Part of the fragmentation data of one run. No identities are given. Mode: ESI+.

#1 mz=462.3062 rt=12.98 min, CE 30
438.9265|44
269.8524|44
197.1874|41
111.1162|64
97.1012|61
93.0216|42
88.1122|100
59.0606|55
57.0698|80
55.8961|43

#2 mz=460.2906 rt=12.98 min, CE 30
391.0205|35
383.3161|86
328.8902|30
228.1027|29
159.0654|100
119.0854|64
104.9591|28
88.1122|77
73.0823|28

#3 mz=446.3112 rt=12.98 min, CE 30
405.7541|23
342.2760|25
170.7813|23
88.1120|100
64.4534|25
58.1010|25
57.7554|23
56.6633|27

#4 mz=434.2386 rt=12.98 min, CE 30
97.0644|38
94.9910|34
88.1121|100
74.0963|59

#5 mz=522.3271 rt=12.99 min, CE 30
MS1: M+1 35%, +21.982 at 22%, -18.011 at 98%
470.0862|90
320.2803|100
233.5661|75
115.7142|93
105.0317|77
65.8800|84
57.7922|80

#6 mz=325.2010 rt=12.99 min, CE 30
294.3914|100
146.2205|91
98.3557|98

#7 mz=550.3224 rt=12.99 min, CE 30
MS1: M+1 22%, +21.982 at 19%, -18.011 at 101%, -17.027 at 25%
177.7018|76
171.7312|84
88.3126|100

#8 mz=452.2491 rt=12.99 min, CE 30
239.1508|97
234.0394|78
174.6194|69
129.4950|68
89.0596|100

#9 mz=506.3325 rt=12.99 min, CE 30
479.9661|29
449.9371|33
358.8704|31
226.2077|32
99.0434|36
97.0647|47
88.1120|100
59.0604|42
54.9199|34

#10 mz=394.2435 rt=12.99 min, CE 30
361.7172|100
281.2079|89
195.1217|99
92.7603|94
89.7054|89
63.7575|100
62.5607|90

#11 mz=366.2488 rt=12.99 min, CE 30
348.9041|100
253.0284|91
152.1951|88
106.1206|94

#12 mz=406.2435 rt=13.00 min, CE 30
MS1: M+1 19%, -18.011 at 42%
291.3066|82
91.4594|60
89.2805|60
88.1123|100
82.5011|64
50.0873|61

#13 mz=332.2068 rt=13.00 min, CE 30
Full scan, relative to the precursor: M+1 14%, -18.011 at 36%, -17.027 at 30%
108.4341|89
66.3818|100
60.1264|95

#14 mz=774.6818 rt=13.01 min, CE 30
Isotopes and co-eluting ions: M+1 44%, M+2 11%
734.3694|3
578.3358|3
323.9262|4
186.0779|10
185.0764|31
184.0731|100
145.9769|3
113.0600|5
97.1018|3

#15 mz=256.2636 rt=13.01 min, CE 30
256.2639|100
111.0442|35
109.4801|19
108.4842|18
103.6751|17
100.6591|18
96.2759|23
83.5452|22
81.6628|19
68.5219|20
64.7507|18
57.3314|18
55.2527|18

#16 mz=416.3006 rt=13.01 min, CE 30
337.5488|37
279.0599|32
88.1121|100
61.3167|34
60.0675|33

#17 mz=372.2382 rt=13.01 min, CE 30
192.2043|26
154.2573|26
107.6225|26
91.7540|26
88.1121|100
77.8414|31
52.5570|28
50.0194|29

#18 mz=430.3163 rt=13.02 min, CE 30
323.9995|33
249.5604|41
236.7269|33
235.4942|33
212.7466|40
88.1121|100
87.9291|35
70.5475|41

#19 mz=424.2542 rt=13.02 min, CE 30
166.1164|97
159.5527|90
141.6503|97
112.8890|100
84.2278|92
55.8435|99

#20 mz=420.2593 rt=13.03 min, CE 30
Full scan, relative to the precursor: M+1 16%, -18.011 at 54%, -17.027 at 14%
272.8139|79
194.9845|91
156.9177|86
126.8712|91
76.9688|100

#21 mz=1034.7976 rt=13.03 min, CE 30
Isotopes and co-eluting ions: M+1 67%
1034.7999|100
385.2717|29
368.3523|60
341.2805|18
183.1145|18

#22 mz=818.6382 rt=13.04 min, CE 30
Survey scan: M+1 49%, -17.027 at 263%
760.5905|6
184.0733|100
184.0522|5

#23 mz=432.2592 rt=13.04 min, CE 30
318.1212|28
296.2758|26
291.9219|25
88.1123|100

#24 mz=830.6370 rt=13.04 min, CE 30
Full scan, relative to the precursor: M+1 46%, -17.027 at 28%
368.1992|24
184.0735|100
102.0550|81
99.0886|22

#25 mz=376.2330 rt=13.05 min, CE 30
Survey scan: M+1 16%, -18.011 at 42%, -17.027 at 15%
342.1974|89
303.2118|76
113.0597|100
78.8968|72
76.9569|80

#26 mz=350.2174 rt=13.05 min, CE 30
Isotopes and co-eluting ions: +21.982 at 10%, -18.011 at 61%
239.1193|86
105.7130|85
92.6755|100
66.5774|79
52.9481|86

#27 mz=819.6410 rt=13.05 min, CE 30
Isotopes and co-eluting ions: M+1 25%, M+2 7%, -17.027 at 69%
785.6404|3
761.5076|38
637.5168|100
615.5350|34
185.0772|8
184.0733|69
146.9817|93
86.0964|27

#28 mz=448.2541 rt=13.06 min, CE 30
208.7300|53
155.8907|58
94.4093|53
88.1117|100
61.8450|48

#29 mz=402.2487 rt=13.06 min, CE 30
268.1410|70
88.1120|100
79.5637|55
76.1541|61
58.7214|55

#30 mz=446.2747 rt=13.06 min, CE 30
425.6560|91
273.0890|90
200.4042|80
177.3689|94
169.0854|94
148.3382|84
82.3288|89
76.1380|79
59.5341|100

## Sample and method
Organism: Caenorhabditis elegans
Mass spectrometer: Thermo Orbitrap ID-X Tribrid
Study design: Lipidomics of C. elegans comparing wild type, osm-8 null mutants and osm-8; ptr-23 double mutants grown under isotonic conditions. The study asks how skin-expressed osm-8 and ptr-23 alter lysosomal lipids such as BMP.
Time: day 1 adult
Method: positive mode lipidomics, C18
Genotype: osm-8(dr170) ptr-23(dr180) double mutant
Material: whole worms (day 1 adults)
Medium: NGM plates with OP50, 51 mM NaCl
Dataset: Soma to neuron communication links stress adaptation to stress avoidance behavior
